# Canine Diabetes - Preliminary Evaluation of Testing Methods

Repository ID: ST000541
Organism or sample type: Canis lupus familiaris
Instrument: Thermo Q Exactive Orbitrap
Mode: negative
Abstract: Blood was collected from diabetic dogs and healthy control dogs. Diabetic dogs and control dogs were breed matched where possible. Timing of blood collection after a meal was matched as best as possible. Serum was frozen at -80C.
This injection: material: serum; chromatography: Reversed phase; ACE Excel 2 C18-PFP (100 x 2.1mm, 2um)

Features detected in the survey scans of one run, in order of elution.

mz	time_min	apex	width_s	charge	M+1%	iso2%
112.0403	9.19	3.3e4	9	-	-	-
200.1292	9.21	2.7e5	3	-	-	-
243.1236	9.21	2.6e5	3	-	-	-
308.0210	9.21	1.7e5	5	1	11	-
387.0757	9.21	5.5e4	4	-	-	-
291.0904	9.21	5.3e4	4	-	-	-
297.9921	9.21	4.2e4	4	-	-	-
121.9441	9.21	4.0e4	30	-	-	-
252.1365	9.21	3.8e4	3	-	-	-
271.0499	9.22	1.7e5	3	-	-	-
277.0668	9.22	9.7e4	3	-	-	-
159.1026	9.22	6.9e4	18	-	-	-
146.9661	9.22	6.8e4	29	-	-	-
201.0227	9.22	6.4e4	5	-	-	-
125.0972	9.22	5.9e4	3	-	-	-
339.0373	9.22	5.1e4	3	-	-	-
512.2684	9.23	4.0e5	3	1	29	-
218.9788	9.23	2.2e5	4	1	11	11
334.0244	9.23	1.9e5	3	-	-	-
262.0252	9.23	1.8e5	3	-	-	-
340.0412	9.23	1.4e5	3	-	-	-
347.1245	9.23	9.5e4	3	-	-	-
165.0192	9.23	5.6e4	35	-	-	-
344.6543	9.23	4.2e4	10	2	49	-
273.1706	9.23	4.0e4	6	-	-	-
514.2843	9.25	4.7e5	8	1	30	-
197.9632	9.25	8.0e4	30	-	-	-
291.0546	9.26	3.7e4	4	-	-	-
541.2654	9.28	1.2e5	4	-	-	-
213.0745	9.28	6.5e4	4	-	-	-
144.0666	9.28	3.2e4	8	-	-	-
135.0448	9.28	3.2e4	6	-	-	-
232.9946	9.29	2.3e5	5	1	9	7
401.1567	9.29	1.0e5	4	-	-	-
179.0350	9.29	3.8e4	4	-	-	-
229.1078	9.29	3.3e4	5	-	-	-
357.1013	9.31	1.3e5	4	1	17	-
660.3427	9.31	8.1e4	3	1	35	-
155.0714	9.31	3.6e4	5	-	-	-
180.8996	9.32	9.5e4	139	-	-	-
259.1185	9.32	7.7e4	4	-	-	-
177.0591	9.32	4.4e4	4	-	-	-
248.9894	9.32	4.3e4	5	-	-	-
443.1922	9.34	1.0e5	3	1	22	-
279.0330	9.34	9.8e4	5	-	-	-
336.1487	9.34	4.9e4	4	-	-	-
200.1291	9.34	4.2e4	3	-	-	-
286.0729	9.35	3.4e5	3	-	-	-
79.9563	9.35	1.1e5	3	-	-	-
89.0425	9.35	1.1e5	3	-	-	-
199.0971	9.35	9.1e4	9	1	9	14
93.0075	9.35	9.0e4	618	-	-	-
348.0430	9.35	7.2e4	3	-	-	-
276.0438	9.35	4.3e4	3	-	-	-
143.0714	9.35	4.0e4	23	-	-	-
179.0715	9.35	3.4e4	5	-	-	-
243.1237	9.37	1.0e5	8	-	-	-
345.2278	9.37	3.7e4	4	-	-	-
358.9756	9.37	3.4e4	5	-	-	-
328.9648	9.38	2.5e5	5	1	10	-
256.9658	9.38	1.8e5	6	1	10	31
334.9817	9.38	1.8e5	6	1	13	-
200.0927	9.38	1.4e5	8	1	9	-
421.0032	9.38	1.2e5	4	1	23	14
297.0047	9.38	1.1e5	5	-	-	-
283.9846	9.38	8.6e4	8	1	8	-
396.9518	9.38	6.4e4	5	-	-	-
149.0603	9.38	3.7e4	6	-	-	-
451.0136	9.38	3.6e4	4	-	-	-
163.0624	9.38	3.5e4	4	-	-	-
178.9489	9.39	1.1e5	139	-	-	-
411.0729	9.39	8.1e4	4	1	20	-
344.9374	9.39	3.4e4	6	-	-	-
249.0072	9.41	1.6e5	11	1	11	-
582.2718	9.41	1.4e5	3	1	26	-
295.1551	9.41	1.0e5	3	-	-	-
200.9867	9.42	4.3e4	10	-	-	-
215.0925	9.42	3.4e4	3	-	-	-
197.0820	9.44	8.4e4	4	-	-	-
173.0819	9.44	4.7e4	4	-	-	-
244.9823	9.44	4.6e4	4	-	-	-
153.0921	9.44	3.6e4	4	-	-	-
214.1449	9.45	4.0e5	4	-	-	-
274.9802	9.45	4.7e4	5	-	-	-
343.0855	9.45	4.6e4	5	-	-	-
409.2232	9.45	3.6e4	4	-	-	-
228.9940	9.47	1.4e5	5	-	-	-
169.0870	9.47	5.2e4	7	-	-	-
333.0075	9.47	3.8e4	5	-	-	-
343.2124	9.48	2.4e5	6	1	20	-
215.0560	9.48	2.2e5	3	-	-	-
227.0925	9.50	2.9e5	3	1	11	-
273.0074	9.50	9.0e4	4	-	-	-
245.0484	9.50	6.0e4	4	-	-	-
257.1028	9.50	4.5e4	3	-	-	-
129.0194	9.50	3.3e4	6	-	-	-
411.2387	9.51	3.5e5	3	1	24	-
401.2099	9.51	1.4e5	3	-	-	-
230.0852	9.51	7.7e4	3	-	-	-
417.1582	9.51	7.4e4	4	1	24	-
